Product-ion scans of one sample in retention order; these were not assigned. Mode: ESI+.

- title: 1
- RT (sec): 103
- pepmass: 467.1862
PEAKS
m/z: 149.0621 | I: 18
m/z: 156.9901 | I: 11
m/z: 174.0736 | I: 7
m/z: 193.0582 | I: 10
m/z: 206.9183 | I: 10
m/z: 217.1510 | I: 8
m/z: 272.1042 | I: 8
m/z: 318.9702 | I: 16
m/z: 340.0999 | I: 8
m/z: 347.0325 | I: 7
m/z: 349.0084 | I: 7
m/z: 356.0609 | I: 12
m/z: 365.1240 | I: 10
m/z: 366.0115 | I: 10
m/z: 374.0829 | I: 9
m/z: 379.1331 | I: 9
m/z: 383.9288 | I: 7
m/z: 389.0431 | I: 8
m/z: 407.1582 | I: 8
m/z: 417.7911 | I: 7
m/z: 443.1615 | I: 7
m/z: 467.1922 | I: 100
END

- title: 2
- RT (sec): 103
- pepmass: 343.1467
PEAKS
m/z: 84.0823 | I: 3
m/z: 105.0310 | I: 31
m/z: 118.9184 | I: 4
m/z: 153.0875 | I: 3
m/z: 154.0015 | I: 4
m/z: 163.0736 | I: 100
m/z: 164.0824 | I: 10
m/z: 181.0487 | I: 3
m/z: 182.9623 | I: 5
m/z: 184.9923 | I: 3
m/z: 186.1273 | I: 6
m/z: 191.0332 | I: 4
m/z: 197.0102 | I: 4
m/z: 215.0204 | I: 3
m/z: 245.0350 | I: 4
m/z: 251.1428 | I: 4
m/z: 267.0915 | I: 4
m/z: 283.0224 | I: 4
m/z: 285.0584 | I: 3
m/z: 291.9505 | I: 7
m/z: 315.0548 | I: 5
m/z: 322.0253 | I: 4
END

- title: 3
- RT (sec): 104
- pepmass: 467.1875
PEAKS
m/z: 81.0338 | I: 6
m/z: 123.0509 | I: 5
m/z: 140.0776 | I: 6
m/z: 150.9954 | I: 6
m/z: 180.0076 | I: 8
m/z: 197.0153 | I: 15
m/z: 211.0915 | I: 8
m/z: 231.0497 | I: 7
m/z: 231.1239 | I: 8
m/z: 265.1158 | I: 6
m/z: 288.9140 | I: 6
m/z: 317.1753 | I: 6
m/z: 334.1017 | I: 9
m/z: 341.1144 | I: 9
m/z: 349.1111 | I: 6
m/z: 359.1228 | I: 8
m/z: 387.0497 | I: 5
m/z: 389.0584 | I: 6
m/z: 407.0723 | I: 8
m/z: 438.9555 | I: 8
m/z: 449.1873 | I: 11
m/z: 467.1924 | I: 100
END

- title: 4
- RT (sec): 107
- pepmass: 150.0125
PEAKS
m/z: 102.9585 | I: 11
m/z: 104.9572 | I: 17
m/z: 105.0107 | I: 17
m/z: 105.0339 | I: 100
m/z: 107.0841 | I: 10
m/z: 110.0156 | I: 16
m/z: 122.0174 | I: 19
m/z: 131.9983 | I: 14
m/z: 138.0434 | I: 17
m/z: 138.9135 | I: 9
m/z: 146.0041 | I: 12
m/z: 148.0146 | I: 10
m/z: 150.0122 | I: 23
END

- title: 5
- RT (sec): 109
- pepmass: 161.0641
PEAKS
m/z: 97.9673 | I: 6
m/z: 100.9320 | I: 6
m/z: 105.0388 | I: 5
m/z: 116.9818 | I: 5
m/z: 126.0385 | I: 5
m/z: 128.0255 | I: 8
m/z: 129.0264 | I: 6
m/z: 137.9931 | I: 9
m/z: 138.0400 | I: 6
m/z: 138.0537 | I: 6
m/z: 139.0534 | I: 8
m/z: 141.9573 | I: 10
m/z: 148.0557 | I: 6
m/z: 161.0650 | I: 100
END

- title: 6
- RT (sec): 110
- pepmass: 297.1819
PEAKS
m/z: 107.0484 | I: 9
m/z: 151.1255 | I: 9
m/z: 162.0159 | I: 9
m/z: 169.1087 | I: 11
m/z: 169.1594 | I: 12
m/z: 175.0870 | I: 12
m/z: 196.1094 | I: 7
m/z: 197.0793 | I: 7
m/z: 197.1236 | I: 18
m/z: 211.9760 | I: 10
m/z: 215.0105 | I: 9
m/z: 218.0875 | I: 12
m/z: 239.2369 | I: 8
m/z: 246.0056 | I: 19
m/z: 269.1688 | I: 9
m/z: 274.9649 | I: 10
m/z: 279.2292 | I: 9
m/z: 283.1547 | I: 10
m/z: 284.0420 | I: 10
m/z: 284.1812 | I: 11
m/z: 295.1648 | I: 32
m/z: 297.1813 | I: 100
END

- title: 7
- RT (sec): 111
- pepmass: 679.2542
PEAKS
m/z: 144.0739 | I: 3
m/z: 149.0599 | I: 6
m/z: 197.0147 | I: 2
m/z: 279.1436 | I: 3
m/z: 304.1044 | I: 2
m/z: 337.1050 | I: 53
m/z: 338.1002 | I: 7
m/z: 365.0088 | I: 3
m/z: 365.1357 | I: 100
m/z: 366.1415 | I: 21
m/z: 367.1490 | I: 3
m/z: 369.1245 | I: 2
m/z: 395.0142 | I: 2
m/z: 422.5132 | I: 3
m/z: 441.2287 | I: 2
m/z: 483.7506 | I: 2
m/z: 527.9794 | I: 3
m/z: 538.4720 | I: 2
m/z: 553.9644 | I: 2
m/z: 559.0960 | I: 2
m/z: 600.0085 | I: 3
m/z: 610.6410 | I: 3
END

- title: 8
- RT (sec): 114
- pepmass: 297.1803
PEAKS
m/z: 84.0614 | I: 4
m/z: 96.0461 | I: 3
m/z: 97.0718 | I: 3
m/z: 121.0646 | I: 3
m/z: 184.9827 | I: 3
m/z: 187.0743 | I: 3
m/z: 195.0660 | I: 3
m/z: 197.1072 | I: 4
m/z: 197.1304 | I: 13
m/z: 211.8571 | I: 3
m/z: 215.0158 | I: 3
m/z: 220.0826 | I: 3
m/z: 231.0690 | I: 3
m/z: 240.0620 | I: 4
m/z: 242.9168 | I: 4
m/z: 258.9284 | I: 3
m/z: 275.0661 | I: 3
m/z: 277.0992 | I: 5
m/z: 287.0403 | I: 3
m/z: 295.1254 | I: 3
m/z: 295.1776 | I: 4
m/z: 297.1812 | I: 100
END

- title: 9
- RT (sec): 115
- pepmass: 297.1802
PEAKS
m/z: 97.0309 | I: 2
m/z: 101.0592 | I: 3
m/z: 102.0633 | I: 3
m/z: 106.0349 | I: 2
m/z: 154.0615 | I: 2
m/z: 163.0729 | I: 5
m/z: 169.0786 | I: 3
m/z: 178.0623 | I: 2
m/z: 185.0810 | I: 2
m/z: 197.1289 | I: 11
m/z: 217.0318 | I: 2
m/z: 225.0008 | I: 2
m/z: 245.0782 | I: 4
m/z: 252.9201 | I: 5
m/z: 262.8969 | I: 3
m/z: 279.0553 | I: 3
m/z: 279.1470 | I: 3
m/z: 285.3075 | I: 3
m/z: 286.0814 | I: 2
m/z: 288.0395 | I: 2
m/z: 291.3116 | I: 2
m/z: 297.1813 | I: 100
END

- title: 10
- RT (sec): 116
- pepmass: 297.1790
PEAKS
m/z: 136.9222 | I: 6
m/z: 151.1120 | I: 5
m/z: 178.0963 | I: 5
m/z: 184.0036 | I: 5
m/z: 195.1067 | I: 7
m/z: 197.1259 | I: 15
m/z: 198.1313 | I: 6
m/z: 207.0173 | I: 5
m/z: 210.0801 | I: 7
m/z: 235.1877 | I: 5
m/z: 243.0740 | I: 6
m/z: 251.9342 | I: 5
m/z: 254.1057 | I: 7
m/z: 261.1042 | I: 5
m/z: 263.0642 | I: 5
m/z: 268.0772 | I: 6
m/z: 278.8546 | I: 7
m/z: 281.9654 | I: 7
m/z: 284.0853 | I: 7
m/z: 288.0689 | I: 7
m/z: 295.1674 | I: 7
m/z: 297.1804 | I: 100
END

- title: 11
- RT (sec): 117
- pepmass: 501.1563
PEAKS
m/z: 132.0442 | I: 5
m/z: 167.1053 | I: 4
m/z: 177.0046 | I: 5
m/z: 184.0705 | I: 4
m/z: 209.9233 | I: 4
m/z: 211.0598 | I: 4
m/z: 216.0554 | I: 5
m/z: 219.0646 | I: 6
m/z: 230.9971 | I: 4
m/z: 255.0197 | I: 4
m/z: 280.0677 | I: 4
m/z: 282.0452 | I: 5
m/z: 285.1664 | I: 5
m/z: 304.8166 | I: 8
m/z: 318.0878 | I: 6
m/z: 347.0116 | I: 8
m/z: 368.8878 | I: 4
m/z: 373.8950 | I: 8
m/z: 398.8499 | I: 5
m/z: 451.0411 | I: 7
m/z: 474.0900 | I: 5
m/z: 501.1588 | I: 100
END

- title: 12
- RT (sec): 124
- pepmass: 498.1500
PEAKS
m/z: 133.0469 | I: 18
m/z: 154.0685 | I: 11
m/z: 166.0720 | I: 11
m/z: 185.0823 | I: 100
m/z: 186.0751 | I: 19
m/z: 188.0725 | I: 11
m/z: 197.0762 | I: 11
m/z: 209.0848 | I: 15
m/z: 227.0980 | I: 37
m/z: 228.0897 | I: 18
m/z: 253.0694 | I: 11
m/z: 254.0498 | I: 12
m/z: 281.0937 | I: 14
m/z: 311.0754 | I: 12
m/z: 337.1086 | I: 13
m/z: 338.1108 | I: 18
m/z: 363.1067 | I: 20
m/z: 385.1088 | I: 13
m/z: 416.1220 | I: 20
m/z: 427.0959 | I: 11
m/z: 430.8780 | I: 13
m/z: 489.5637 | I: 15
END

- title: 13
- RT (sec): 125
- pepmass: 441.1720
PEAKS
m/z: 113.0358 | I: 6
m/z: 137.0606 | I: 6
m/z: 150.9914 | I: 6
m/z: 154.0911 | I: 6
m/z: 165.0714 | I: 5
m/z: 182.0435 | I: 5
m/z: 201.0396 | I: 5
m/z: 215.0196 | I: 5
m/z: 233.0811 | I: 4
m/z: 236.1380 | I: 6
m/z: 264.1168 | I: 8
m/z: 270.0892 | I: 8
m/z: 285.1008 | I: 5
m/z: 290.1073 | I: 5
m/z: 315.0403 | I: 6
m/z: 365.0605 | I: 7
m/z: 370.7919 | I: 8
m/z: 377.2907 | I: 6
m/z: 399.0708 | I: 6
m/z: 411.1932 | I: 7
m/z: 426.9610 | I: 5
m/z: 441.1711 | I: 100
END

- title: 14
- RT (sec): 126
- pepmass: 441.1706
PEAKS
m/z: 137.0563 | I: 7
m/z: 140.0714 | I: 6
m/z: 182.0788 | I: 7
m/z: 185.0408 | I: 17
m/z: 185.0760 | I: 7
m/z: 204.0714 | I: 8
m/z: 205.0857 | I: 7
m/z: 225.0648 | I: 7
m/z: 259.1424 | I: 7
m/z: 302.0268 | I: 11
m/z: 310.0494 | I: 7
m/z: 323.0232 | I: 6
m/z: 334.0976 | I: 9
m/z: 337.1160 | I: 9
m/z: 340.9881 | I: 7
m/z: 346.9062 | I: 10
m/z: 355.1575 | I: 7
m/z: 359.0652 | I: 7
m/z: 388.0597 | I: 7
m/z: 419.8267 | I: 7
m/z: 438.9598 | I: 8
m/z: 441.1700 | I: 100
END

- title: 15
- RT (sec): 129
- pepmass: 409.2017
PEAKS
m/z: 85.0285 | I: 4
m/z: 89.9943 | I: 5
m/z: 105.0317 | I: 4
m/z: 131.0472 | I: 6
m/z: 132.0529 | I: 5
m/z: 136.0678 | I: 10
m/z: 149.0404 | I: 5
m/z: 182.0148 | I: 4
m/z: 196.0557 | I: 4
m/z: 226.0802 | I: 5
m/z: 233.0609 | I: 4
m/z: 241.1450 | I: 5
m/z: 246.1441 | I: 5
m/z: 251.0921 | I: 4
m/z: 285.0810 | I: 5
m/z: 318.8883 | I: 5
m/z: 328.0845 | I: 4
m/z: 351.2553 | I: 6
m/z: 359.0930 | I: 5
m/z: 391.1940 | I: 21
m/z: 407.1863 | I: 11
m/z: 409.1999 | I: 100
END

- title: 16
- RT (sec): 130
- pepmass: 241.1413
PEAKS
m/z: 97.0291 | I: 15
m/z: 127.0383 | I: 13
m/z: 128.9861 | I: 14
m/z: 146.9948 | I: 12
m/z: 164.0758 | I: 7
m/z: 166.9573 | I: 6
m/z: 169.9577 | I: 6
m/z: 174.8284 | I: 8
m/z: 180.9786 | I: 9
m/z: 182.9571 | I: 8
m/z: 183.1430 | I: 9
m/z: 200.9655 | I: 7
m/z: 202.9813 | I: 8
m/z: 218.9873 | I: 7
m/z: 223.1788 | I: 8
m/z: 225.1659 | I: 9
m/z: 227.9896 | I: 13
m/z: 228.9747 | I: 8
m/z: 236.9887 | I: 12
m/z: 237.9744 | I: 7
m/z: 238.0017 | I: 9
m/z: 241.1390 | I: 100
END

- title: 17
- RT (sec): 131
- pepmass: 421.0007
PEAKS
m/z: 127.0346 | I: 5
m/z: 163.0171 | I: 4
m/z: 170.9809 | I: 3
m/z: 180.9881 | I: 4
m/z: 182.9786 | I: 3
m/z: 198.9895 | I: 4
m/z: 207.0183 | I: 3
m/z: 219.0180 | I: 5
m/z: 221.0182 | I: 9
m/z: 223.0174 | I: 7
m/z: 238.0028 | I: 3
m/z: 238.9828 | I: 14
m/z: 240.9825 | I: 11
m/z: 269.1467 | I: 4
m/z: 286.0300 | I: 3
m/z: 318.9980 | I: 3
m/z: 327.9832 | I: 5
m/z: 328.9818 | I: 6
m/z: 334.8802 | I: 3
m/z: 372.0492 | I: 3
m/z: 419.0034 | I: 100
m/z: 421.0010 | I: 76
END

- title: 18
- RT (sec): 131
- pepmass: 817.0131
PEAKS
m/z: 163.0169 | I: 3
m/z: 198.9879 | I: 2
m/z: 221.0208 | I: 12
m/z: 223.0146 | I: 2
m/z: 236.9787 | I: 4
m/z: 238.9861 | I: 8
m/z: 240.9813 | I: 6
m/z: 317.9992 | I: 2
m/z: 415.9944 | I: 3
m/z: 416.9955 | I: 12
m/z: 417.4938 | I: 4
m/z: 417.9988 | I: 6
m/z: 418.4972 | I: 2
m/z: 419.0038 | I: 100
m/z: 420.0054 | I: 19
m/z: 421.0025 | I: 97
m/z: 422.0039 | I: 9
m/z: 422.9949 | I: 16
m/z: 423.9934 | I: 3
m/z: 616.4987 | I: 3
m/z: 616.9990 | I: 3
m/z: 617.9960 | I: 4
END

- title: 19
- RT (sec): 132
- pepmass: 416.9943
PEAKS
m/z: 85.0288 | I: 33
m/z: 109.0259 | I: 31
m/z: 121.0051 | I: 54
m/z: 127.0385 | I: 77
m/z: 177.0080 | I: 56
m/z: 198.9904 | I: 100
m/z: 200.0500 | I: 63
m/z: 201.0034 | I: 77
m/z: 218.0076 | I: 49
m/z: 219.0137 | I: 90
m/z: 221.0179 | I: 39
m/z: 227.9906 | I: 34
m/z: 233.0848 | I: 58
m/z: 236.9690 | I: 46
m/z: 237.0301 | I: 77
m/z: 238.9915 | I: 45
m/z: 309.0084 | I: 73
m/z: 317.0104 | I: 61
m/z: 317.9972 | I: 51
m/z: 318.9987 | I: 34
m/z: 326.9832 | I: 37
m/z: 416.9895 | I: 64
END

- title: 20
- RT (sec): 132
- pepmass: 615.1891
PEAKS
m/z: 218.9852 | I: 3
m/z: 238.9810 | I: 3
m/z: 301.0731 | I: 14
m/z: 308.9106 | I: 2
m/z: 337.1054 | I: 100
m/z: 338.1059 | I: 22
m/z: 339.1066 | I: 4
m/z: 417.0014 | I: 4
m/z: 417.9944 | I: 4
m/z: 471.0567 | I: 2
END

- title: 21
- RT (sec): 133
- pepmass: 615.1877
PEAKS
m/z: 80.9482 | I: 2
m/z: 298.1301 | I: 2
m/z: 300.9178 | I: 2
m/z: 301.0738 | I: 14
m/z: 302.0797 | I: 3
m/z: 303.0735 | I: 2
m/z: 337.1042 | I: 100
m/z: 338.1063 | I: 20
m/z: 339.1076 | I: 3
m/z: 388.0073 | I: 2
m/z: 404.9887 | I: 2
m/z: 408.1529 | I: 2
m/z: 409.1789 | I: 2
m/z: 419.1098 | I: 2
m/z: 441.0565 | I: 2
m/z: 519.0421 | I: 2
m/z: 612.8618 | I: 2
END

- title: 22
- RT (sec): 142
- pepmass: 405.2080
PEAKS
m/z: 123.0787 | I: 9
m/z: 137.0983 | I: 7
m/z: 140.9151 | I: 7
m/z: 218.0760 | I: 7
m/z: 219.0947 | I: 8
m/z: 232.0641 | I: 7
m/z: 233.0538 | I: 9
m/z: 263.0893 | I: 6
m/z: 265.1199 | I: 8
m/z: 268.0764 | I: 7
m/z: 273.0912 | I: 7
m/z: 300.8465 | I: 7
m/z: 302.0794 | I: 6
m/z: 337.6907 | I: 8
m/z: 341.0780 | I: 7
m/z: 347.1681 | I: 31
m/z: 361.2485 | I: 7
m/z: 364.7490 | I: 10
m/z: 375.1472 | I: 7
m/z: 384.0393 | I: 7
m/z: 393.1332 | I: 11
m/z: 405.2103 | I: 100
END

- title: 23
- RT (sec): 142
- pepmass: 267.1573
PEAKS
m/z: 105.0329 | I: 12
m/z: 121.1066 | I: 10
m/z: 148.0772 | I: 7
m/z: 150.0701 | I: 8
m/z: 171.0784 | I: 11
m/z: 175.0994 | I: 8
m/z: 181.0400 | I: 8
m/z: 183.0043 | I: 6
m/z: 184.1022 | I: 6
m/z: 187.0306 | I: 9
m/z: 198.0909 | I: 8
m/z: 203.1394 | I: 7
m/z: 209.0808 | I: 7
m/z: 209.1091 | I: 6
m/z: 210.9034 | I: 7
m/z: 211.0635 | I: 7
m/z: 227.0683 | I: 10
m/z: 232.1299 | I: 7
m/z: 245.0427 | I: 9
m/z: 245.0731 | I: 11
m/z: 250.0926 | I: 8
m/z: 267.1563 | I: 100
END

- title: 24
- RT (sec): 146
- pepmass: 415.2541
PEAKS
m/z: 89.0394 | I: 9
m/z: 89.0595 | I: 100
m/z: 90.0655 | I: 7
m/z: 133.0869 | I: 85
m/z: 177.1113 | I: 52
m/z: 178.1166 | I: 10
m/z: 202.1057 | I: 29
m/z: 216.1211 | I: 7
m/z: 221.1365 | I: 24
m/z: 221.1588 | I: 10
m/z: 239.1556 | I: 8
m/z: 265.1770 | I: 7
m/z: 283.0211 | I: 11
m/z: 283.1730 | I: 11
m/z: 294.1244 | I: 8
m/z: 327.2074 | I: 18
m/z: 332.9413 | I: 8
m/z: 334.0980 | I: 7
m/z: 335.1079 | I: 8
m/z: 413.1740 | I: 9
m/z: 413.2639 | I: 7
m/z: 415.2562 | I: 94
END

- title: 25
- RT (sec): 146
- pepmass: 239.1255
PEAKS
m/z: 104.9826 | I: 5
m/z: 133.0728 | I: 3
m/z: 134.9960 | I: 5
m/z: 135.0412 | I: 10
m/z: 151.0756 | I: 4
m/z: 158.0431 | I: 3
m/z: 158.9954 | I: 3
m/z: 163.0838 | I: 5
m/z: 164.9666 | I: 5
m/z: 178.9478 | I: 3
m/z: 179.0726 | I: 10
m/z: 197.0111 | I: 4
m/z: 199.0117 | I: 3
m/z: 200.9989 | I: 3
m/z: 207.1318 | I: 3
m/z: 215.0257 | I: 5
m/z: 220.1308 | I: 3
m/z: 221.1175 | I: 5
m/z: 225.0404 | I: 4
m/z: 228.0054 | I: 4
m/z: 229.9577 | I: 4
m/z: 239.1268 | I: 100
END

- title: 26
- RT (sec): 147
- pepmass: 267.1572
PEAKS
m/z: 95.0464 | I: 2
m/z: 105.0271 | I: 3
m/z: 141.0973 | I: 3
m/z: 161.1306 | I: 2
m/z: 169.0841 | I: 2
m/z: 172.9530 | I: 2
m/z: 173.1167 | I: 2
m/z: 175.0266 | I: 2
m/z: 177.0076 | I: 2
m/z: 178.9980 | I: 2
m/z: 181.0793 | I: 2
m/z: 187.0293 | I: 2
m/z: 210.9265 | I: 2
m/z: 216.9998 | I: 2
m/z: 224.9611 | I: 2
m/z: 231.1197 | I: 3
m/z: 242.0697 | I: 3
m/z: 247.1313 | I: 3
m/z: 249.1417 | I: 6
m/z: 256.0288 | I: 3
m/z: 265.1479 | I: 3
m/z: 267.1561 | I: 100
END

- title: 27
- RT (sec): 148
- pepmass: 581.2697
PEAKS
m/z: 139.0397 | I: 7
m/z: 181.0505 | I: 14
m/z: 202.7597 | I: 10
m/z: 223.0952 | I: 8
m/z: 239.1266 | I: 14
m/z: 240.0828 | I: 7
m/z: 249.1421 | I: 8
m/z: 265.1426 | I: 21
m/z: 267.1536 | I: 40
m/z: 268.1588 | I: 15
m/z: 299.1151 | I: 8
m/z: 307.1167 | I: 8
m/z: 309.1885 | I: 8
m/z: 323.1504 | I: 7
m/z: 337.1035 | I: 100
m/z: 338.1092 | I: 31
m/z: 339.0989 | I: 12
m/z: 342.0515 | I: 8
m/z: 365.1363 | I: 21
m/z: 407.0697 | I: 8
m/z: 427.0738 | I: 11
m/z: 449.1458 | I: 7
END

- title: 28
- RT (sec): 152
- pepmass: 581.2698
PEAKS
m/z: 137.0246 | I: 5
m/z: 147.1122 | I: 5
m/z: 164.9292 | I: 5
m/z: 167.0678 | I: 5
m/z: 233.0635 | I: 5
m/z: 239.1239 | I: 5
m/z: 265.1366 | I: 33
m/z: 266.1389 | I: 8
m/z: 267.1168 | I: 7
m/z: 267.1578 | I: 100
m/z: 268.1551 | I: 15
m/z: 269.1641 | I: 7
m/z: 277.0174 | I: 5
m/z: 320.2394 | I: 6
m/z: 327.0074 | I: 5
m/z: 333.2072 | I: 5
m/z: 337.1049 | I: 83
m/z: 338.1104 | I: 12
m/z: 365.1343 | I: 9
m/z: 366.1452 | I: 5
m/z: 392.1157 | I: 5
m/z: 401.1133 | I: 5
END

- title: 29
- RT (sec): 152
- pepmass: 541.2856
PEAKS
m/z: 105.0303 | I: 10
m/z: 127.0709 | I: 10
m/z: 142.0565 | I: 11
m/z: 149.0587 | I: 14
m/z: 163.0690 | I: 11
m/z: 190.1170 | I: 11
m/z: 209.1156 | I: 15
m/z: 267.1583 | I: 10
m/z: 277.0958 | I: 11
m/z: 285.0239 | I: 15
m/z: 298.1641 | I: 10
m/z: 317.1004 | I: 14
m/z: 334.0823 | I: 11
m/z: 337.1099 | I: 23
m/z: 397.0926 | I: 19
m/z: 399.1177 | I: 11
m/z: 497.2264 | I: 24
m/z: 498.4977 | I: 12
m/z: 507.4862 | I: 19
m/z: 523.2782 | I: 30
m/z: 539.1932 | I: 15
m/z: 541.2825 | I: 100
END

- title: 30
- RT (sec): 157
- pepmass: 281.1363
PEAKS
m/z: 120.0813 | I: 4
m/z: 122.1002 | I: 7
m/z: 123.0388 | I: 7
m/z: 123.0811 | I: 5
m/z: 128.1173 | I: 5
m/z: 142.0283 | I: 6
m/z: 156.0121 | I: 4
m/z: 163.0362 | I: 4
m/z: 163.1068 | I: 5
m/z: 165.0933 | I: 12
m/z: 175.0149 | I: 5
m/z: 177.0143 | I: 8
m/z: 222.9909 | I: 9
m/z: 233.1152 | I: 6
m/z: 248.8058 | I: 6
m/z: 251.1223 | I: 10
m/z: 251.1454 | I: 9
m/z: 253.1100 | I: 5
m/z: 257.1485 | I: 5
m/z: 258.9202 | I: 8
m/z: 261.2258 | I: 8
m/z: 281.1357 | I: 100
END

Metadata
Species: Homo sapiens
Instrument: maXis
Study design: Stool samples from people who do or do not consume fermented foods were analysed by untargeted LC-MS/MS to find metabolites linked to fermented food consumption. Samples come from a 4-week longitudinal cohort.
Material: feces
Title: Danone fermentation study
